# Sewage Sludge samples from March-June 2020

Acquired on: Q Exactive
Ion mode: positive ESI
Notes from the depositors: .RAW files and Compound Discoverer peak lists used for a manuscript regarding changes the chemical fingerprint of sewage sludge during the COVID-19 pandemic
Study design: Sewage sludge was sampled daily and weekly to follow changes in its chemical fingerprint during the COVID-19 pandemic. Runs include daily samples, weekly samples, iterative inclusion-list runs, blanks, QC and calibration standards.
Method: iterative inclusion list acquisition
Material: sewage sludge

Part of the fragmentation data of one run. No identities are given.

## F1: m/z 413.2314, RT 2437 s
S [above 50% of base peak] at m/z 233.080 / 413.230.
M [10-50%] at m/z 69.071 / 195.028 / 242.094 / 289.143 / 301.108.
W [below 10%] at m/z 92.012 / 170.131 / 188.983 / 286.220 / 400.292.

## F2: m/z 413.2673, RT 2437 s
S [above 50% of base peak] at m/z 233.080.
M [10-50%] at m/z 195.028 / 289.142 / 301.107.
W [below 10%] at m/z 65.926 / 69.071 / 160.060 / 188.983 / 219.059 / 242.093 / 287.126 / 329.175 / 365.877.

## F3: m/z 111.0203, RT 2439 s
S [above 50% of base peak] at m/z 97.010.
M [10-50%] at m/z 88.005 / 106.015.
W [below 10%] at m/z 57.936 / 69.071 / 78.995 / 79.000 / 87.004 / 111.021.

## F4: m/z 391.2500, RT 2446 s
S [above 50% of base peak] at m/z 148.990 / 149.023 / 167.001.
M [10-50%] at m/z 57.071 / 71.086 / 130.980.
W [below 10%] at m/z 85.066 / 88.970 / 99.952 / 121.076 / 167.033 / 170.191 / 170.203 / 279.126.

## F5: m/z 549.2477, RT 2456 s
S [above 50% of base peak] at m/z 549.248.
M [10-50%] at m/z 421.240 / 433.201 / 521.255.
W [below 10%] at m/z 59.892 / 61.027 / 82.096 / 170.140 / 420.230 / 447.218 / 449.232 / 461.197 / 493.257.

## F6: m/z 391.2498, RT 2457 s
S [above 50% of base peak] at m/z 148.990 / 149.023 / 167.001.
M [10-50%] at m/z 57.071 / 71.086 / 88.970 / 130.980.
W [below 10%] at m/z 85.065 / 85.101 / 89.060 / 167.033 / 195.871 / 215.917 / 279.128.

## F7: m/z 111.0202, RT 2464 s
S [above 50% of base peak] at m/z 97.010.
M [10-50%] at m/z 88.005 / 106.015.
W [below 10%] at m/z 55.055 / 57.936 / 69.071 / 78.995 / 79.000 / 87.004 / 92.013 / 111.021.

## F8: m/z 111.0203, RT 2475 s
S [above 50% of base peak] at m/z 88.005 / 97.010.
M [10-50%] at m/z 106.015.
W [below 10%] at m/z 57.936 / 69.070 / 78.995 / 79.000 / 98.012 / 111.021.

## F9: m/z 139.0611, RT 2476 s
S [above 50% of base peak] at m/z 116.972 / 139.061.
M [10-50%] at m/z 57.936 / 69.045 / 115.964.
W [below 10%] at m/z 55.055 / 75.946 / 93.070 / 98.962 / 111.067 / 112.050 / 121.040 / 121.051 / 133.974.

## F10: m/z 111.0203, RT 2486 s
S [above 50% of base peak] at m/z 88.005 / 97.010.
M [10-50%] at m/z 106.015.
W [below 10%] at m/z 55.055 / 57.936 / 69.071 / 78.995 / 79.000 / 87.004 / 103.010 / 111.021.

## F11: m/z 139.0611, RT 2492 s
S [above 50% of base peak] at m/z 69.045 / 116.972 / 139.061.
M [10-50%] at m/z 57.936 / 115.964.
W [below 10%] at m/z 69.070 / 97.953 / 98.962 / 111.067 / 112.051 / 121.028 / 121.039 / 121.051 / 133.974.

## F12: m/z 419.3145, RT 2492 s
S [above 50% of base peak] at m/z 57.071 / 71.086 / 149.023.
M [10-50%] at m/z 85.102.
W [below 10%] at m/z 92.010 / 170.194.

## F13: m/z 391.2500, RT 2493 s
S [above 50% of base peak] at m/z 148.990 / 149.023.
M [10-50%] at m/z 57.071 / 71.086 / 167.001 / 167.034.
W [below 10%] at m/z 85.102 / 88.970 / 130.980 / 167.900 / 267.208 / 279.125 / 355.089 / 385.661.

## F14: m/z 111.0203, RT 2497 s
S [above 50% of base peak] at m/z 97.010.
M [10-50%] at m/z 88.005 / 106.015.
W [below 10%] at m/z 55.055 / 57.936 / 69.070 / 78.995 / 79.000 / 87.005 / 92.013 / 111.021.

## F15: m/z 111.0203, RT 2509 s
S [above 50% of base peak] at m/z 97.010.
M [10-50%] at m/z 88.005 / 106.015.
W [below 10%] at m/z 55.055 / 69.071 / 78.995 / 79.000 / 87.004 / 92.011 / 111.021.

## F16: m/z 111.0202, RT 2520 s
S [above 50% of base peak] at m/z 97.010.
M [10-50%] at m/z 69.071 / 88.005 / 106.015.
W [below 10%] at m/z 55.055 / 57.936 / 78.995 / 79.000 / 83.086 / 87.004 / 111.021.

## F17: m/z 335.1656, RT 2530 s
S [above 50% of base peak] at m/z 335.166.
M [10-50%] at m/z 149.023 / 331.134 / 333.150.
W [below 10%] at m/z 72.938 / 90.948 / 108.958 / 149.820 / 170.155 / 215.052 / 216.060 / 255.067 / 281.100 / 283.114.

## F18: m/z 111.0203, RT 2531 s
S [above 50% of base peak] at m/z 97.010.
M [10-50%] at m/z 69.071 / 88.005 / 106.015.
W [below 10%] at m/z 55.055 / 78.995 / 78.999 / 87.005 / 92.011 / 111.021.

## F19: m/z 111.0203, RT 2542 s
S [above 50% of base peak] at m/z 97.010.
M [10-50%] at m/z 88.005 / 106.015.
W [below 10%] at m/z 57.936 / 69.071 / 78.995 / 79.000 / 111.021.

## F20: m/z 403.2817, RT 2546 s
S [above 50% of base peak] at m/z 171.138.
M [10-50%] at m/z 57.071 / 403.280.
W [below 10%] at m/z 73.029 / 92.012 / 128.133 / 158.936 / 160.986 / 268.801 / 306.095 / 360.795.

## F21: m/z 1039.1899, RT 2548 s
S [above 50% of base peak] at m/z 1039.189.
M [10-50%] at m/z 92.010 / 680.819.
W [below 10%] at m/z 92.016 / 125.046 / 170.194 / 503.873 / 535.986 / 636.548 / 757.809 / 912.981.

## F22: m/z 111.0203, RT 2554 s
S [above 50% of base peak] at m/z 97.010.
M [10-50%] at m/z 88.005 / 106.015.
W [below 10%] at m/z 55.055 / 57.936 / 69.071 / 78.995 / 79.000 / 92.012 / 111.021.

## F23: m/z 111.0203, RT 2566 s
S [above 50% of base peak] at m/z 97.010.
M [10-50%] at m/z 88.005 / 106.015.
W [below 10%] at m/z 57.936 / 69.070 / 78.995 / 79.000 / 111.021.

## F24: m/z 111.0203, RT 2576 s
S [above 50% of base peak] at m/z 97.010.
M [10-50%] at m/z 88.005 / 106.015.
W [below 10%] at m/z 55.055 / 57.936 / 69.071 / 78.995 / 78.999 / 111.021.

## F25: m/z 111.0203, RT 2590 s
S [above 50% of base peak] at m/z 97.010.
M [10-50%] at m/z 88.005 / 106.015.
W [below 10%] at m/z 57.936 / 69.071 / 78.995 / 78.999 / 87.004 / 92.013 / 111.021.

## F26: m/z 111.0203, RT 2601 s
S [above 50% of base peak] at m/z 88.005 / 97.010.
M [10-50%] at m/z 106.015.
W [below 10%] at m/z 57.936 / 69.071 / 78.995 / 79.000 / 87.005 / 111.021.

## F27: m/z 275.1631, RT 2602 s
S [above 50% of base peak] at m/z 219.101.
M [10-50%] at m/z 163.038 / 181.049 / 275.164.
W [below 10%] at m/z 57.071 / 59.909 / 92.013 / 120.134 / 135.044 / 177.055.

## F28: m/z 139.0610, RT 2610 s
S [above 50% of base peak] at m/z 69.045 / 116.972 / 139.061.
M [10-50%] at m/z 57.936 / 115.964.
W [below 10%] at m/z 95.086 / 98.962 / 111.066 / 112.051 / 121.029 / 121.040 / 121.051 / 133.115 / 137.045.

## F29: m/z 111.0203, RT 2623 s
S [above 50% of base peak] at m/z 97.010.
M [10-50%] at m/z 88.005 / 106.015.
W [below 10%] at m/z 57.936 / 69.071 / 78.995 / 78.999 / 98.962 / 111.021.

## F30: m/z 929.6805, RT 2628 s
S [above 50% of base peak] at m/z 469.329 / 483.343.
M [10-50%] at m/z 92.011 / 680.748.
W [below 10%] at m/z 117.990 / 129.168 / 170.191 / 175.858 / 258.171 / 480.178 / 509.770 / 817.309.

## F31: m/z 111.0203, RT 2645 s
S [above 50% of base peak] at m/z 97.010.
M [10-50%] at m/z 88.005 / 106.015.
W [below 10%] at m/z 57.936 / 69.071 / 78.995 / 79.000 / 87.004 / 98.012 / 111.021.

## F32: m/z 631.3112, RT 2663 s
S [above 50% of base peak] at m/z 631.311.
M [10-50%] at m/z 83.011 / 179.105 / 194.127 / 225.092.
W [below 10%] at m/z 92.012 / 170.191 / 184.132 / 209.115 / 240.116 / 285.111 / 464.958 / 519.188 / 529.144.

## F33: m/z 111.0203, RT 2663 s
S [above 50% of base peak] at m/z 97.010.
M [10-50%] at m/z 88.005 / 106.015.
W [below 10%] at m/z 55.055 / 57.936 / 69.071 / 78.995 / 79.000 / 87.004 / 111.021.

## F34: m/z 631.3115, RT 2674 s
S [above 50% of base peak] at m/z 631.311.
M [10-50%] at m/z 83.011 / 92.012 / 179.104 / 194.127 / 225.092 / 285.113.
W [below 10%] at m/z 50.056 / 111.858 / 191.916 / 209.114 / 243.880 / 367.190 / 456.028.

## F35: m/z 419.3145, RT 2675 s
S [above 50% of base peak] at m/z 57.071 / 71.086 / 149.023.
M [10-50%] at m/z 85.102.
W [below 10%] at m/z 88.039 / 92.010 / 125.042 / 170.127.

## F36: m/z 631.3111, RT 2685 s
S [above 50% of base peak] at m/z 631.312.
M [10-50%] at m/z 83.011 / 194.127 / 225.091.
W [below 10%] at m/z 165.089 / 179.104 / 209.114 / 240.115 / 284.105 / 285.113 / 339.161 / 367.191 / 396.229 / 519.187.

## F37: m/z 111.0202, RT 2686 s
S [above 50% of base peak] at m/z 88.005 / 97.010.
M [10-50%] at m/z 106.015.
W [below 10%] at m/z 69.070 / 78.995 / 78.999 / 87.005 / 92.012 / 96.010 / 111.021.

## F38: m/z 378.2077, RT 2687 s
S [above 50% of base peak] at m/z 355.192.
M [10-50%] at m/z 335.166 / 337.182 / 353.176.
W [below 10%] at m/z 57.071 / 73.085 / 89.060 / 170.190 / 179.051 / 255.065 / 314.730 / 321.313 / 333.150 / 370.076.

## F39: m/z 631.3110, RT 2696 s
S [above 50% of base peak] at m/z 631.311.
M [10-50%] at m/z 83.011 / 194.128 / 225.092.
W [below 10%] at m/z 151.109 / 165.088 / 179.104 / 209.115 / 240.115 / 284.106 / 285.112 / 339.160 / 367.191 / 519.188.

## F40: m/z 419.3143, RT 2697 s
S [above 50% of base peak] at m/z 57.071 / 71.086 / 85.102 / 149.023.
W [below 10%] at m/z 53.003 / 95.086 / 99.117 / 113.096 / 127.148 / 141.165 / 167.033 / 275.165 / 338.728 / 419.309.

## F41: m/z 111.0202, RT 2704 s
S [above 50% of base peak] at m/z 88.005 / 97.010.
M [10-50%] at m/z 106.015.
W [below 10%] at m/z 78.995 / 79.000 / 87.004 / 111.021.

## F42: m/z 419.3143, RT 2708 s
S [above 50% of base peak] at m/z 57.071 / 71.086 / 149.023.
M [10-50%] at m/z 85.102.
W [below 10%] at m/z 59.891 / 74.104 / 92.010 / 95.086 / 170.190 / 274.922 / 415.698 / 416.757.

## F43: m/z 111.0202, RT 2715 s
S [above 50% of base peak] at m/z 97.010.
M [10-50%] at m/z 88.005 / 106.015.
W [below 10%] at m/z 57.936 / 78.995 / 79.000 / 87.004 / 111.021.

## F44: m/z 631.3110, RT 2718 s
S [above 50% of base peak] at m/z 631.312.
M [10-50%] at m/z 83.011 / 194.127 / 225.091.
W [below 10%] at m/z 137.057 / 165.089 / 179.104 / 209.115 / 240.116 / 284.106 / 285.112 / 339.159 / 367.192 / 519.187.

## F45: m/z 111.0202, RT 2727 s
S [above 50% of base peak] at m/z 97.010.
M [10-50%] at m/z 88.005 / 106.015.
W [below 10%] at m/z 57.936 / 78.995 / 79.000 / 87.004 / 96.010 / 111.021.

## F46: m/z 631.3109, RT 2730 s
S [above 50% of base peak] at m/z 631.311.
M [10-50%] at m/z 83.011 / 194.127 / 225.091.
W [below 10%] at m/z 151.109 / 165.089 / 170.134 / 179.105 / 209.115 / 240.116 / 285.114 / 339.159 / 367.191 / 519.189.

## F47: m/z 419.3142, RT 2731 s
S [above 50% of base peak] at m/z 57.071 / 71.086 / 149.023.
M [10-50%] at m/z 85.102.
W [below 10%] at m/z 79.892 / 92.013 / 127.148 / 170.192.

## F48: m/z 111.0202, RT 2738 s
S [above 50% of base peak] at m/z 97.010.
M [10-50%] at m/z 88.005 / 106.015.
W [below 10%] at m/z 57.936 / 69.071 / 78.995 / 79.000 / 87.004 / 96.010 / 111.021.

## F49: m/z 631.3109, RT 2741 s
S [above 50% of base peak] at m/z 631.312.
M [10-50%] at m/z 83.011 / 194.128 / 225.092.
W [below 10%] at m/z 165.089 / 179.104 / 209.114 / 224.181 / 240.115 / 275.743 / 285.114 / 347.767 / 367.192 / 474.401.

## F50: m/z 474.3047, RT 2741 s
S [above 50% of base peak] at m/z 57.071 / 71.086 / 85.102.
M [10-50%] at m/z 67.922 / 170.189 / 212.985.

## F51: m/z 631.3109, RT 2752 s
S [above 50% of base peak] at m/z 631.312.
M [10-50%] at m/z 83.011 / 194.128 / 225.092.
W [below 10%] at m/z 88.125 / 137.057 / 179.105 / 209.114 / 285.112 / 367.190.

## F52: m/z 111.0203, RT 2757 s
S [above 50% of base peak] at m/z 97.010.
M [10-50%] at m/z 88.005 / 106.015.
W [below 10%] at m/z 57.936 / 78.995 / 79.000 / 87.005 / 92.010 / 111.021.

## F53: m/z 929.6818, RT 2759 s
S [above 50% of base peak] at m/z 469.328 / 483.345.
M [10-50%] at m/z 170.188.
W [below 10%] at m/z 85.122 / 90.882 / 92.014 / 96.878 / 188.782 / 497.358.

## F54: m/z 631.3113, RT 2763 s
S [above 50% of base peak] at m/z 631.311.
M [10-50%] at m/z 83.011 / 179.104 / 194.127 / 225.091.
W [below 10%] at m/z 92.013 / 165.089 / 209.116 / 240.114 / 243.102 / 284.107 / 285.114 / 367.190 / 519.187.

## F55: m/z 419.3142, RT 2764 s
S [above 50% of base peak] at m/z 57.071 / 71.086 / 149.023.
M [10-50%] at m/z 85.102.
W [below 10%] at m/z 81.870 / 89.060 / 170.199 / 268.209 / 344.719 / 373.275.

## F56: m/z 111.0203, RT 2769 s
S [above 50% of base peak] at m/z 88.005 / 97.010.
M [10-50%] at m/z 106.015.
W [below 10%] at m/z 78.995 / 79.000 / 87.005 / 111.021.

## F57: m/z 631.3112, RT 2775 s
S [above 50% of base peak] at m/z 631.311.
M [10-50%] at m/z 83.011 / 194.127 / 225.091 / 285.113.
W [below 10%] at m/z 179.104 / 209.114 / 240.115 / 243.102 / 284.105 / 374.412 / 408.744 / 519.177 / 529.979.

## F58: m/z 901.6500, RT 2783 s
S [above 50% of base peak] at m/z 455.313 / 469.328.
M [10-50%] at m/z 170.196.
W [below 10%] at m/z 92.011 / 446.199.

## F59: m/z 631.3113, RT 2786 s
S [above 50% of base peak] at m/z 631.312.
M [10-50%] at m/z 83.011 / 194.128 / 225.091.
W [below 10%] at m/z 105.011 / 130.175 / 170.126 / 179.104 / 209.114 / 240.115 / 258.814 / 284.106 / 519.188 / 565.461.

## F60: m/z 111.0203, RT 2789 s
S [above 50% of base peak] at m/z 97.010.
M [10-50%] at m/z 88.005 / 106.015.
W [below 10%] at m/z 57.936 / 78.995 / 79.000 / 87.005 / 96.010 / 111.021.

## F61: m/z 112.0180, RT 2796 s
S [above 50% of base peak] at m/z 89.002 / 98.008.
M [10-50%] at m/z 107.013.
W [below 10%] at m/z 88.005 / 97.010.

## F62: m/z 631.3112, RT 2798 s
S [above 50% of base peak] at m/z 631.312.
M [10-50%] at m/z 83.011 / 194.127 / 225.091 / 285.110.
W [below 10%] at m/z 77.931 / 92.011 / 123.852 / 165.088 / 170.189 / 179.104 / 351.942.

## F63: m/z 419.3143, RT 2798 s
S [above 50% of base peak] at m/z 57.071 / 71.086 / 149.023.
M [10-50%] at m/z 85.102.
W [below 10%] at m/z 51.041 / 51.931 / 92.012 / 170.188 / 216.990.

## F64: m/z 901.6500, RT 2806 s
S [above 50% of base peak] at m/z 455.312 / 469.328.
M [10-50%] at m/z 680.786.
W [below 10%] at m/z 133.874 / 170.187 / 256.033 / 563.952 / 732.654 / 835.482.

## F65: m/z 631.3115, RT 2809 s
S [above 50% of base peak] at m/z 631.313.
M [10-50%] at m/z 83.011 / 194.127 / 225.091.
W [below 10%] at m/z 155.936 / 165.089 / 179.104 / 209.113 / 213.878 / 481.505.

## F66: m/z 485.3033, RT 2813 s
S [above 50% of base peak] at m/z 53.931 / 85.964 / 92.009 / 92.014 / 97.975 / 273.973 / 403.313.
M [10-50%] at m/z 50.992.

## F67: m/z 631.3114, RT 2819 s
S [above 50% of base peak] at m/z 631.311.
M [10-50%] at m/z 83.011 / 179.104 / 194.128 / 225.091 / 240.116.
W [below 10%] at m/z 92.862 / 170.134 / 170.201 / 183.816 / 293.905.

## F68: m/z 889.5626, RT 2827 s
S [above 50% of base peak] at m/z 429.209 / 483.345.
M [10-50%] at m/z 317.086.
W [below 10%] at m/z 77.063 / 92.011 / 149.117 / 170.129 / 170.193 / 310.696 / 348.989 / 680.807 / 701.378.

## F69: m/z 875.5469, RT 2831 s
S [above 50% of base peak] at m/z 429.209.
M [10-50%] at m/z 317.085 / 469.328.
W [below 10%] at m/z 92.015 / 329.173 / 429.270 / 555.879 / 680.791 / 734.931.

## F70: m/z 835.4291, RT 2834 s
S [above 50% of base peak] at m/z 429.210.
M [10-50%] at m/z 92.013 / 317.084 / 429.157.
W [below 10%] at m/z 247.756 / 544.284 / 690.308.

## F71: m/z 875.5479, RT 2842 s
S [above 50% of base peak] at m/z 429.209.
M [10-50%] at m/z 317.084 / 469.328.
W [below 10%] at m/z 509.739 / 680.750 / 680.856 / 822.443.

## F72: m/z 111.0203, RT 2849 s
S [above 50% of base peak] at m/z 97.010.
M [10-50%] at m/z 88.005 / 106.015.
W [below 10%] at m/z 78.995 / 92.015 / 111.021.

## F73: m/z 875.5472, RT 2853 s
S [above 50% of base peak] at m/z 429.210 / 469.329.
M [10-50%] at m/z 317.085.
W [below 10%] at m/z 64.959 / 67.892 / 92.013 / 150.901 / 170.135 / 191.133 / 367.322 / 403.697 / 451.885 / 680.793 / 807.097.

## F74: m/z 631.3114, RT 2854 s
S [above 50% of base peak] at m/z 631.312.
M [10-50%] at m/z 83.011 / 170.196 / 194.127 / 225.091 / 367.190.
W [below 10%] at m/z 66.890 / 240.116 / 255.283 / 286.849 / 450.255 / 455.060 / 457.950 / 595.818.

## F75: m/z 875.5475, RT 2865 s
S [above 50% of base peak] at m/z 429.210.
M [10-50%] at m/z 317.085 / 469.328.
W [below 10%] at m/z 228.279 / 429.156 / 477.097.

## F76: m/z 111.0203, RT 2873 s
S [above 50% of base peak] at m/z 88.005 / 97.010.
M [10-50%] at m/z 106.015.
W [below 10%] at m/z 69.070 / 74.919 / 78.995 / 87.004 / 106.977 / 111.021.

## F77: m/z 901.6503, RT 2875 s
S [above 50% of base peak] at m/z 455.311 / 469.329.
M [10-50%] at m/z 680.803.
W [below 10%] at m/z 92.012 / 170.141 / 170.204 / 177.105 / 555.311 / 894.359.

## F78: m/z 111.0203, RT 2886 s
S [above 50% of base peak] at m/z 97.010.
M [10-50%] at m/z 88.005 / 106.015.
W [below 10%] at m/z 53.079 / 57.935 / 60.986 / 65.095 / 78.883 / 78.995 / 87.004 / 111.021.

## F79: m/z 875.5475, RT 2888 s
S [above 50% of base peak] at m/z 429.209.
M [10-50%] at m/z 317.085 / 469.327 / 680.803.
W [below 10%] at m/z 92.014 / 261.952 / 341.314 / 352.287 / 502.838 / 569.760 / 867.313.

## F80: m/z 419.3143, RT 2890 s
S [above 50% of base peak] at m/z 57.071 / 71.086 / 149.023.
M [10-50%] at m/z 85.102.
W [below 10%] at m/z 50.007 / 81.905 / 92.010 / 170.131 / 230.999 / 343.179.

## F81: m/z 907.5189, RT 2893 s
S [above 50% of base peak] at m/z 461.182.
M [10-50%] at m/z 92.010 / 349.056 / 680.773.
W [below 10%] at m/z 92.015 / 125.849 / 150.198 / 170.126 / 236.120 / 259.080 / 275.956 / 359.218 / 577.921 / 674.966.

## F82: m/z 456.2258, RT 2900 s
S [above 50% of base peak] at m/z 138.934 / 168.944 / 214.949.
M [10-50%] at m/z 57.071 / 71.086 / 105.000 / 327.072.
W [below 10%] at m/z 54.961 / 75.106 / 195.169 / 196.923.

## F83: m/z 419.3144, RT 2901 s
S [above 50% of base peak] at m/z 57.071 / 71.086 / 149.023.
M [10-50%] at m/z 85.102.
W [below 10%] at m/z 61.973 / 263.303.

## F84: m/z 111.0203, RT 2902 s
S [above 50% of base peak] at m/z 97.010.
M [10-50%] at m/z 88.005 / 106.015.
W [below 10%] at m/z 57.936 / 78.995 / 79.000 / 87.005 / 92.011 / 97.884 / 111.021.

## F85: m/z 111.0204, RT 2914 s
S [above 50% of base peak] at m/z 88.005 / 97.010.
M [10-50%] at m/z 106.015.
W [below 10%] at m/z 78.995 / 78.999 / 87.005 / 92.012 / 111.021.

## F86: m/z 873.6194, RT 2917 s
S [above 50% of base peak] at m/z 427.282 / 469.328.
M [10-50%] at m/z 92.011.
W [below 10%] at m/z 122.939 / 178.202 / 258.779 / 441.291 / 483.339 / 542.529 / 641.374.

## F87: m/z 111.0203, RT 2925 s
S [above 50% of base peak] at m/z 88.005 / 97.010.
M [10-50%] at m/z 106.015.
W [below 10%] at m/z 69.934 / 78.995 / 78.999 / 92.010 / 92.015 / 111.021.

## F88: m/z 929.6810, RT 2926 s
S [above 50% of base peak] at m/z 469.328 / 483.344.
M [10-50%] at m/z 329.171.
W [below 10%] at m/z 85.890 / 92.013 / 172.174 / 273.164 / 703.602.

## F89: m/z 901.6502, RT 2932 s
S [above 50% of base peak] at m/z 455.313 / 469.328.
M [10-50%] at m/z 497.358.
W [below 10%] at m/z 81.105 / 92.014 / 328.900 / 410.893 / 466.892 / 483.346.

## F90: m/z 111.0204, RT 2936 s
S [above 50% of base peak] at m/z 97.010.
M [10-50%] at m/z 88.005 / 106.015.
W [below 10%] at m/z 57.936 / 78.995 / 79.000 / 87.004 / 100.936 / 111.021.

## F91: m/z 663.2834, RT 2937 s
S [above 50% of base peak] at m/z 663.282.
M [10-50%] at m/z 83.011 / 194.128 / 225.092 / 461.177.
W [below 10%] at m/z 54.914 / 114.982 / 226.100.
